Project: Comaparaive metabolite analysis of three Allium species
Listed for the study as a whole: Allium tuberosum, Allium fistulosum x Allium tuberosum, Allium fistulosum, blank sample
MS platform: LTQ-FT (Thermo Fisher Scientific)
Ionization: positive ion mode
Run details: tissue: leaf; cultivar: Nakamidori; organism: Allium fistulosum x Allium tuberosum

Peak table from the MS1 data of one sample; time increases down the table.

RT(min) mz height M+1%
51.12 691.445 3.7e5 35
51.18 235.181 9.0e5 -
51.28 619.439 1.6e5 41
51.30 235.181 9.4e5 14
51.30 376.039 8.0e5 -
51.38 236.184 1.3e5 -
51.46 235.181 8.7e5 -
51.71 235.181 9.4e5 -
51.74 609.283 1.5e6 33
51.74 376.039 7.8e5 -
51.74 380.033 2.7e5 16
51.74 609.272 2.5e5 34
51.74 1140.664 2.0e5 -
51.74 379.039 1.3e5 -
51.77 235.181 8.9e5 -
51.85 236.184 1.3e5 -
51.87 554.178 2.1e5 -
52.03 235.181 9.5e5 12
52.03 628.198 2.0e5 -
52.03 236.184 1.3e5 12
52.12 960.601 2.5e5 59
52.18 235.181 8.3e5 -
52.24 235.181 8.9e5 -
52.24 702.217 1.8e5 45
52.41 236.184 1.4e5 -
52.47 235.181 9.4e5 13
52.47 379.040 1.2e5 -
52.61 235.181 8.6e5 15
52.67 956.637 1.1e5 71
52.69 235.181 8.3e5 -
52.72 380.034 2.0e5 21
52.72 615.501 1.4e5 45
52.77 235.181 8.0e5 -
52.77 1215.566 2.6e5 76
52.83 235.181 7.3e5 -
52.93 608.317 1.4e5 -
52.96 607.273 9.2e5 -
52.96 607.302 5.7e5 -
52.96 608.308 4.1e5 -
52.99 1213.587 1.7e6 84
52.99 608.287 7.0e5 -
52.99 1213.542 3.5e5 92
52.99 841.471 1.2e5 53
53.02 607.291 1.4e7 33
53.28 583.417 2.3e5 50
53.31 615.407 1.2e5 40
53.33 599.411 2.3e6 42
53.33 235.181 7.7e5 14
53.33 599.401 4.3e5 35
53.38 380.033 1.8e5 -
53.47 378.036 4.9e5 16
53.50 235.181 7.7e5 15
53.50 376.039 6.1e5 -
53.50 615.501 2.4e5 39
53.53 794.583 1.5e5 57
53.53 777.556 1.3e5 40
53.53 236.184 1.1e5 -
53.72 599.411 3.7e6 45
53.72 599.402 6.2e5 36
53.74 615.407 1.7e5 34
53.85 235.181 7.5e5 16
53.85 617.423 1.9e5 40
53.85 380.033 1.9e5 18
53.93 235.181 8.0e5 15
54.04 236.184 1.2e5 -
54.18 380.033 2.1e5 -
54.21 376.039 7.2e5 -
54.27 1140.665 1.7e5 -
54.30 235.181 8.6e5 -
54.30 1123.686 5.2e5 -
54.30 1125.693 1.1e5 -
54.41 642.213 1.7e5 -
54.47 376.039 6.9e5 -
54.47 1124.689 3.5e5 -
54.49 235.181 8.6e5 16
54.73 236.185 1.1e5 -
54.82 235.181 8.7e5 -
54.82 628.198 3.0e5 -
54.91 629.197 1.1e5 22
54.94 236.184 1.3e5 -
54.99 236.184 1.2e5 -
55.06 376.038 1.4e6 13
55.08 376.039 1.3e6 14
55.08 540.614 5.5e5 87
55.08 380.033 4.9e5 16
55.08 611.288 2.1e5 -
55.08 308.001 1.7e5 -
55.08 540.605 1.4e5 79
55.11 235.181 9.3e5 -
55.13 609.263 2.3e5 -
55.13 379.039 2.0e5 5
55.21 308.002 4.7e5 17
55.26 309.998 6.6e5 -
55.31 309.999 6.0e5 15
55.38 308.001 6.7e5 11
55.41 816.988 3.1e5 -
55.41 376.039 1.2e5 -
55.41 610.276 1.2e5 -
55.45 309.998 6.4e5 -
55.50 235.181 4.4e5 12
